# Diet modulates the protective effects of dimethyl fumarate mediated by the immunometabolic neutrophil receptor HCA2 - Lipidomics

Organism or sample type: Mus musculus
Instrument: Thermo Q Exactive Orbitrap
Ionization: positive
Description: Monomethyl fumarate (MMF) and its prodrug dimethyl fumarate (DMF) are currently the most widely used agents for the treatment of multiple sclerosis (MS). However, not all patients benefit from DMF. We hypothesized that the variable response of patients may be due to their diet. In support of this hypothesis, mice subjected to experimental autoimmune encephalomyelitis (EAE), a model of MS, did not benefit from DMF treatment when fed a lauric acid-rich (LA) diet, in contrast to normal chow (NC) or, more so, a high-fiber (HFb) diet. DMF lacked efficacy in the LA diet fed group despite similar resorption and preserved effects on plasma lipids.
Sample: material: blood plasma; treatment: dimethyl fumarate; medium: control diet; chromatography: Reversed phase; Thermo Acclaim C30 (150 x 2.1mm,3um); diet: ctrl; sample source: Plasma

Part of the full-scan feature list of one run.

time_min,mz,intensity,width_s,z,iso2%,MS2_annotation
19.90,882.753,1.5e7,33,1,-,TG 53:6; C56H96O6 [M+NH4]+
19.94,1022.815,2.9e7,14,1,-,C67H108NO6+
19.94,908.768,2.4e7,27,1,-,C58H98O6 [M+NH4]+
19.94,1754.441,2.1e7,24,1,-,
19.94,1749.487,1.9e7,16,1,-,
19.99,920.769,1.2e9,11,1,-,
19.99,946.784,1.0e9,11,1,-,
19.99,870.754,9.9e8,25,1,-,TG 52:5; C55H96O6 [M+NH4]+
19.99,951.739,8.6e7,14,1,-,
19.99,996.800,5.6e7,14,1,-,
19.99,597.487,3.7e7,14,1,-,
19.99,853.727,2.6e7,16,1,19,
19.99,832.738,2.5e7,19,1,19,TG 49:3; C52H94O6 [M+NH4]+
19.99,1804.456,2.4e7,14,1,-,
19.99,1799.504,2.0e7,14,1,-,
19.99,1830.470,1.8e7,16,1,-,
19.99,1778.437,1.6e7,25,1,-,
19.99,647.502,1.5e7,16,1,-,C41H68NaO4+
19.99,1825.517,1.5e7,11,1,-,
19.99,1773.487,1.3e7,19,1,-,
20.12,858.754,8.0e7,14,1,19,TG 51:4; C54H96O6 [M+NH4]+
20.12,884.770,5.3e7,16,1,-,
20.17,972.800,1.9e8,21,1,-,C63H106NO6+
20.17,927.739,1.2e8,13,1,23,
20.17,998.815,8.2e7,14,1,-,C65H108NO6+
20.17,1801.519,2.9e7,11,1,-,
20.17,1806.469,2.7e7,22,1,75,
20.17,934.784,2.5e7,19,1,-,TG 57:8; C60H100O6 [M+NH4]+
20.17,625.518,1.8e7,21,1,-,C41H69O4+
20.17,1827.533,1.5e7,11,1,-,
20.17,1832.484,1.3e7,22,1,80,
20.22,922.784,1.6e9,13,1,-,
20.22,820.738,3.5e8,13,1,17,TG 48:2; C51H94O6 [M+NH4]+
20.22,794.723,5.1e7,10,1,14,
20.22,825.694,3.6e7,10,1,17,
20.22,623.502,2.9e7,10,1,-,
20.22,1730.437,2.0e7,10,1,-,
20.26,851.709,1.3e8,13,1,19,
20.26,549.487,1.1e8,13,1,9,C35H65O4+
20.26,1675.474,5.5e7,8,1,66,
20.26,547.471,4.6e7,13,1,-,C35H64O5 [M+H-H2O]+
20.26,1680.427,3.7e7,8,1,72,
20.26,1751.504,3.4e7,10,1,-,
20.26,1756.453,2.6e7,16,1,-,
20.26,1725.489,2.5e7,13,1,-,
20.26,1649.458,1.8e7,10,1,-,
20.26,1654.414,1.2e7,10,-,-,
20.30,846.755,2.1e9,10,1,18,TG 50:3; C53H96O6 [M+NH4]+
20.30,573.487,1.6e8,10,1,-,
20.30,1701.490,6.4e7,13,1,70,
20.30,1706.442,4.3e7,13,1,76,
20.30,829.728,2.1e7,10,1,-,C53H97O6+
20.30,1024.830,1.5e7,16,1,-,C67H110NO6+
20.34,575.503,3.0e8,18,1,-,C37H67O4+
20.34,601.519,1.7e8,15,1,-,
20.34,1727.505,1.3e8,13,1,71,
20.34,974.815,1.2e8,26,1,-,C63H108NO6+
20.39,872.771,4.1e9,15,1,19,
20.39,898.785,2.7e9,21,1,-,
20.39,599.503,2.0e8,13,1,-,
20.39,877.725,1.9e8,18,1,-,
20.39,1753.520,1.0e8,13,1,75,
20.39,855.744,8.8e7,13,1,22,
20.39,904.743,8.3e7,24,-,-,
20.39,1732.459,6.0e7,15,1,81,
20.39,1758.473,5.3e7,15,1,73,
20.39,881.759,4.8e7,21,1,-,
20.39,910.784,2.9e7,23,1,-,C58H104NO6+
20.43,948.800,5.9e8,18,1,-,
20.43,953.755,3.1e7,21,1,-,
20.43,1777.519,2.9e7,23,1,-,
20.43,1803.537,2.5e7,13,1,-,
20.43,1783.474,2.4e7,21,1,-,
20.43,1809.493,1.9e7,16,-,-,
20.43,649.518,1.4e7,13,-,-,
20.51,834.754,8.3e7,16,1,16,TG 49:2; C52H96O6 [M+NH4]+
20.51,1000.832,4.6e7,13,1,24,TG 62:10; C65H106O6 [M+NH4]+
20.51,936.800,2.0e7,22,1,-,TG 57:7; C60H102O6 [M+NH4]+
20.51,587.503,1.2e7,11,-,-,C38H67O4+
20.56,860.771,2.9e8,13,1,17,TG 51:3; C54H98O6 [M+NH4]+
20.56,886.786,1.4e8,14,1,20,TG 53:4; C56H100O6 [M+NH4]+
20.56,929.755,1.2e8,14,1,23,
20.56,1805.548,3.4e7,19,1,94,
20.56,1810.503,2.7e7,19,1,88,
20.56,865.726,2.4e7,11,1,-,C54H98O6 [M+Na]+
20.56,1831.565,1.9e7,11,1,84,
20.56,891.742,1.2e7,11,1,20,
20.61,924.800,1.6e9,14,1,-,
20.61,903.740,1.4e8,24,-,-,C57H100O6 [M+Na]+
20.61,625.519,3.9e7,14,1,-,
20.61,912.800,3.3e7,24,1,-,TG 55:5; C58H102O6 [M+NH4]+
20.61,1786.498,2.2e7,27,1,-,
20.61,955.770,1.9e7,21,1,-,C61H104O6 [M+Na]+
20.61,908.777,1.6e7,14,-,-,
20.61,1741.520,1.2e7,14,1,67,
20.65,829.799,1.3e9,8,1,17,
20.65,950.815,3.2e8,23,1,-,
20.65,570.547,2.3e8,8,1,7,
20.65,853.725,1.0e8,18,1,-,C53H98O6 [M+Na]+
20.65,1661.539,1.0e8,8,-,-,
20.65,976.831,8.9e7,18,1,-,
20.65,828.793,8.7e7,8,-,-,
20.65,523.472,7.5e7,8,1,-,C33H64O5 [M+H-H2O]+
20.65,1756.541,4.4e7,11,-,-,
20.65,1729.521,2.9e7,11,1,-,
20.65,569.541,1.6e7,8,-,-,
20.70,848.771,2.2e9,15,1,18,TG 50:2; C53H98O6 [M+NH4]+
20.70,822.755,1.9e8,10,1,19,TG 48:1; C51H96O6 [M+NH4]+
20.70,549.488,1.5e8,10,1,-,
20.70,1679.506,6.4e7,13,-,-,
20.70,1686.553,5.1e7,10,1,71,
20.70,1782.555,3.2e7,15,1,-,
20.70,1691.504,2.2e7,10,1,-,
20.70,1713.576,2.1e7,10,-,-,
20.74,874.787,6.4e9,13,1,20,
20.74,900.801,2.4e9,18,1,-,
20.74,601.519,4.2e8,13,1,-,
20.74,575.503,4.2e8,15,1,-,C37H67O4+
20.74,577.519,3.2e8,15,1,7,
20.74,1731.538,3.2e8,13,1,80,
20.74,1705.522,1.5e8,13,1,73,
20.74,1757.552,1.4e8,13,1,75,
20.74,857.760,4.9e7,15,1,21,
20.74,1710.472,4.2e7,21,1,74,
20.78,1736.488,8.5e7,15,1,75,
20.78,551.503,4.7e7,12,1,8,
20.78,874.876,3.3e7,12,1,-,
20.82,879.740,2.0e8,18,1,-,
20.82,1762.503,5.3e7,15,1,69,
20.82,884.779,1.7e7,18,-,-,
20.86,905.755,1.0e8,21,1,-,
20.86,1788.521,2.1e7,18,1,84,
20.86,627.534,2.0e7,16,1,-,
20.86,599.503,1.5e7,13,-,-,
20.86,1810.583,1.4e7,15,1,-,
20.91,926.816,8.3e8,16,1,-,TG 56:5; C59H104O6 [M+NH4]+
20.91,862.787,2.6e8,11,1,18,TG 51:2; C54H100O6 [M+NH4]+
20.91,688.603,9.0e7,11,1,13,CE 20:5; C47H74O2 [M+NH4]+
20.91,931.771,7.7e7,13,1,-,
20.91,836.771,5.8e7,11,1,-,TG 49:1; C52H98O6 [M+NH4]+
20.91,589.518,1.9e7,11,-,-,C38H69O4+
20.91,563.503,1.8e7,11,1,-,C36H68O5 [M+H-H2O]+
20.91,938.817,1.7e7,16,1,-,
20.91,909.791,1.5e7,11,-,-,
20.91,810.755,1.2e7,11,-,-,
20.95,952.832,3.8e8,13,1,23,TG 58:6; C61H106O6 [M+NH4]+
20.95,888.801,3.0e8,13,1,20,
20.95,978.847,8.4e7,10,1,25,TG 60:7; C63H108O6 [M+NH4]+
20.95,914.816,7.1e7,10,1,25,TG 55:4; C58H104O6 [M+NH4]+
20.95,957.787,4.0e7,10,1,28,
20.95,894.759,2.0e7,15,-,-,
21.00,714.618,1.1e9,8,1,14,
21.00,1411.203,2.0e8,8,1,60,
21.00,697.591,2.5e7,8,1,-,
21.00,1605.359,1.8e7,8,-,-,
21.04,603.534,5.7e8,13,1,9,
21.04,881.756,2.2e8,15,1,20,C55H102O6 [M+Na]+
21.04,1573.386,7.9e7,10,1,60,
21.04,1578.340,2.2e7,10,1,75,
21.04,1599.401,1.7e7,10,-,-,
21.04,876.918,1.4e7,10,-,-,
21.04,1786.588,1.3e7,10,-,-,
21.08,876.802,6.4e9,15,1,20,TG 52:2; C55H102O6 [M+NH4]+
21.08,902.816,2.0e9,15,1,21,
21.08,850.787,1.2e9,12,1,19,
21.08,577.519,8.0e8,10,1,8,
21.08,1735.569,2.7e8,10,1,78,
21.08,1761.584,1.2e8,10,1,77,
21.08,1709.554,1.1e8,10,-,-,
21.08,1740.522,1.0e8,10,1,73,
21.08,551.503,9.3e7,12,1,7,C35H67O4+
21.08,1766.536,4.7e7,13,1,85,
21.08,1714.507,4.0e7,10,-,-,
21.08,1787.598,3.6e7,10,1,85,
21.08,859.775,2.1e7,12,1,29,C55H102O6 [M+H]+
21.08,1547.369,2.0e7,10,-,-,
21.12,928.831,4.1e8,15,1,-,TG 56:4; C59H106O6 [M+NH4]+
21.12,907.771,1.3e8,21,1,-,
21.12,824.770,1.0e8,10,1,19,
21.12,855.742,4.6e7,15,1,-,
21.12,629.550,3.4e7,10,1,-,
21.12,1792.552,1.7e7,13,1,-,
21.12,872.772,1.5e7,10,-,-,C55H102NO6+
21.12,1361.183,1.5e7,18,-,-,
21.12,898.784,1.4e7,10,-,-,
21.16,664.603,5.9e7,10,1,16,CE 18:3; C45H74O2 [M+NH4]+
21.16,955.851,5.1e7,16,-,-,
21.16,933.787,3.0e7,13,1,-,
21.16,728.634,2.4e7,8,1,13,
21.16,1554.339,1.2e7,10,1,-,
21.21,1550.384,1.2e7,16,-,-,
21.26,690.619,2.2e9,11,1,13,
21.26,1363.205,1.8e9,11,1,54,
21.26,369.351,1.7e9,11,1,5,C27H45+
21.26,890.817,1.3e8,11,1,20,TG 53:2; C56H104O6 [M+NH4]+
21.26,673.592,7.9e7,11,1,-,
21.26,916.832,5.1e7,16,1,-,TG 55:3; C58H106O6 [M+NH4]+
21.26,864.801,4.5e7,11,1,20,TG 51:1; C54H102O6 [M+NH4]+
21.26,1041.936,3.7e7,11,1,38,
21.26,838.786,1.2e7,14,1,-,TG 49:0; C52H100O6 [M+NH4]+
21.30,695.573,3.3e8,14,1,13,
21.30,1368.156,8.0e7,14,1,59,
21.30,2040.736,1.2e7,14,1,-,
21.35,1377.218,1.2e8,8,-,-,
21.35,631.566,4.2e7,14,1,13,
21.35,717.637,3.0e7,14,-,-,
21.35,1389.216,2.2e7,14,1,102,
21.35,942.848,1.8e7,14,1,-,TG 57:4; C60H108O6 [M+NH4]+
21.35,721.588,1.5e7,11,1,-,
21.35,589.555,1.2e7,17,-,-,C39H73O3+
21.39,904.833,9.6e8,11,1,21,
21.39,878.817,7.0e8,11,1,20,
21.39,930.848,3.8e8,11,1,23,
21.39,909.787,1.1e8,11,1,21,
21.39,704.634,1.1e8,11,1,-,C48H82NO2+
21.39,852.801,1.0e8,8,1,18,
21.39,605.550,9.3e7,11,1,-,C39H73O4+
21.39,956.863,8.6e7,11,1,-,TG 58:4; C61H110O6 [M+NH4]+
21.39,383.367,7.8e7,11,1,-,
21.39,883.772,7.5e7,11,1,-,C55H104O6 [M+Na]+
21.39,579.535,4.5e7,11,1,8,
21.39,935.803,3.9e7,11,1,21,
21.39,709.589,3.3e7,11,-,-,
21.39,886.822,2.3e7,11,1,-,
21.44,1263.173,2.1e8,8,1,45,
21.44,640.602,7.4e7,8,1,-,
21.44,1339.201,4.6e7,11,1,-,
21.44,1313.187,3.1e7,8,-,-,
21.44,1353.216,2.8e7,11,1,-,
21.44,1327.201,2.0e7,14,-,-,
21.44,982.879,1.4e7,11,1,-,TG 60:5; C63H112O6 [M+NH4]+
21.49,1937.771,6.3e7,8,1,98,
21.49,718.649,2.3e7,17,1,16,
21.49,2613.376,1.7e7,11,-,-,
21.49,369.376,1.4e7,14,1,-,
21.49,369.370,1.2e7,17,1,-,
21.53,1315.205,2.0e9,11,1,50,C90H156NO4+
21.53,369.351,1.9e9,14,1,4,C27H45+
21.53,666.619,1.8e9,11,1,13,CE 18:2; C45H76O2 [M+NH4]+
21.53,1963.787,1.9e8,11,1,109,
21.53,1017.936,1.3e8,11,1,30,
21.53,1341.216,1.1e8,14,1,52,
21.53,693.637,6.3e7,14,1,-,
21.53,1298.179,3.2e7,11,1,56,
21.53,649.592,2.6e7,11,1,16,
21.53,1368.238,2.2e7,14,1,17,
21.53,287.273,1.2e7,14,1,-,
21.58,671.573,1.8e8,14,1,-,
21.58,1320.157,7.9e7,14,1,48,
21.58,918.848,2.3e7,17,1,-,
21.58,1968.736,2.0e7,14,1,-,
21.58,892.832,1.5e7,14,1,-,TG 53:1; C56H106O6 [M+NH4]+
21.58,944.863,1.4e7,14,1,-,
21.58,698.592,1.2e7,14,-,-,
21.62,1329.218,1.4e8,17,1,52,
21.62,383.367,8.0e7,14,1,-,C28H47+
21.62,680.634,7.5e7,11,1,14,
21.62,1303.205,4.7e7,14,1,54,
21.62,862.822,4.0e7,14,1,-,
21.62,888.838,2.8e7,14,1,-,
21.62,565.555,2.2e7,20,1,9,
21.62,1334.173,2.0e7,20,1,55,
21.62,589.555,1.9e7,11,1,-,
21.62,1977.801,1.3e7,17,1,-,
21.62,1356.236,1.3e7,14,1,-,
21.62,970.880,1.3e7,14,1,-,TG 59:4; C62H112O6 [M+NH4]+
21.62,591.571,1.3e7,11,-,-,
21.67,906.848,1.1e8,14,1,21,TG 54:1; C57H108O6 [M+NH4]+
21.67,932.864,1.1e8,14,1,23,
21.67,685.589,2.5e7,11,1,13,
21.67,914.854,2.1e7,11,1,-,
21.67,867.778,1.4e7,11,1,-,C55H104NaO5+
21.67,911.804,1.4e7,14,1,-,
21.72,958.880,7.2e7,14,1,-,TG 58:3; C61H112O6 [M+NH4]+
21.72,1344.234,4.0e7,17,1,32,
21.72,694.649,3.9e7,8,1,14,C47H80O2 [M+NH4]+
21.72,397.382,3.8e7,11,1,-,
21.72,880.833,3.2e7,11,1,20,
21.72,699.604,1.9e7,11,1,-,
21.72,937.819,1.5e7,14,1,-,
21.76,984.895,3.3e7,17,1,-,TG 60:4; C63H114O6 [M+NH4]+
21.81,1333.320,3.3e8,9,1,47,
21.81,1984.929,1.5e8,9,1,-,
21.81,1976.883,1.3e8,9,-,-,
21.81,1325.271,5.7e7,11,-,-,
21.81,1332.314,3.8e7,9,-,-,
21.81,1338.273,3.0e7,9,1,44,
21.81,1988.868,2.2e7,9,-,-,
21.81,1316.297,1.3e7,9,1,-,
21.86,369.351,8.6e8,14,1,4,
21.86,1326.278,7.4e8,11,1,48,
21.86,1319.236,5.7e8,11,1,50,
21.86,668.634,2.9e8,14,1,13,CE 18:1; C45H78O2 [M+NH4]+
21.86,675.677,1.7e8,11,1,11,
21.86,1019.952,7.4e7,11,1,35,
21.86,1969.833,6.3e7,11,-,-,
21.86,1332.236,5.9e7,11,1,37,
21.86,1324.189,5.0e7,11,1,51,
21.86,1026.995,4.8e7,11,1,32,
21.86,673.589,4.7e7,14,1,12,
21.86,1309.250,3.3e7,17,1,43,
21.86,1981.823,2.4e7,11,1,-,
21.86,1302.208,2.2e7,14,-,-,
21.86,1974.781,1.3e7,14,1,-,
21.86,1973.850,1.3e7,11,-,-,
21.86,864.837,1.3e7,14,1,20,
21.86,946.879,1.2e7,17,1,-,TG 57:2; C60H112O6 [M+NH4]+
21.91,1293.221,4.0e8,11,1,47,
21.91,1300.263,1.9e8,11,1,44,
21.91,1943.818,7.0e7,17,1,102,
21.91,1950.870,5.8e7,11,1,-,
21.91,1925.858,4.7e7,8,1,35,
21.91,890.853,4.1e7,14,1,-,
21.91,1276.193,2.9e7,11,1,50,
21.91,916.869,2.8e7,11,1,-,
21.91,593.586,2.2e7,14,1,9,
21.91,617.586,1.6e7,14,1,-,
21.91,1955.809,1.5e7,14,1,109,
21.95,1267.205,1.6e8,11,1,47,
21.95,1917.803,7.9e7,11,1,105,
21.95,1891.787,4.9e7,8,1,102,
21.95,642.618,4.4e7,11,1,12,
21.95,1298.175,4.3e7,11,1,44,
21.95,1250.178,3.0e7,11,1,-,
21.95,1922.752,2.5e7,11,1,66,
21.95,934.880,2.5e7,14,1,24,
21.95,1306.221,1.8e7,14,-,-,
21.95,1948.764,1.5e7,19,1,-,
22.00,1307.233,4.0e7,11,1,-,
22.00,960.896,3.8e7,11,1,-,
22.00,1272.160,2.9e7,11,1,43,
22.00,986.911,2.8e7,11,1,-,
22.00,383.367,2.1e7,11,1,-,C28H47+
22.00,1896.740,1.8e7,11,1,107,
22.00,908.864,1.3e7,11,1,20,TG 54:0; C57H110O6 [M+NH4]+
22.04,1281.221,1.6e7,12,1,81,
22.15,892.871,2.2e7,12,1,21,
22.15,619.603,1.7e7,12,1,-,
22.15,897.826,1.4e7,15,1,-,
22.15,944.902,1.3e7,12,1,-,
22.20,918.887,1.8e7,15,1,-,
22.20,923.842,1.2e7,15,1,-,
22.29,988.929,1.2e7,14,1,-,TG 60:2; C63H118O6 [M+NH4]+
22.33,1323.270,2.2e7,11,1,46,
22.33,1328.224,1.7e7,11,1,48,
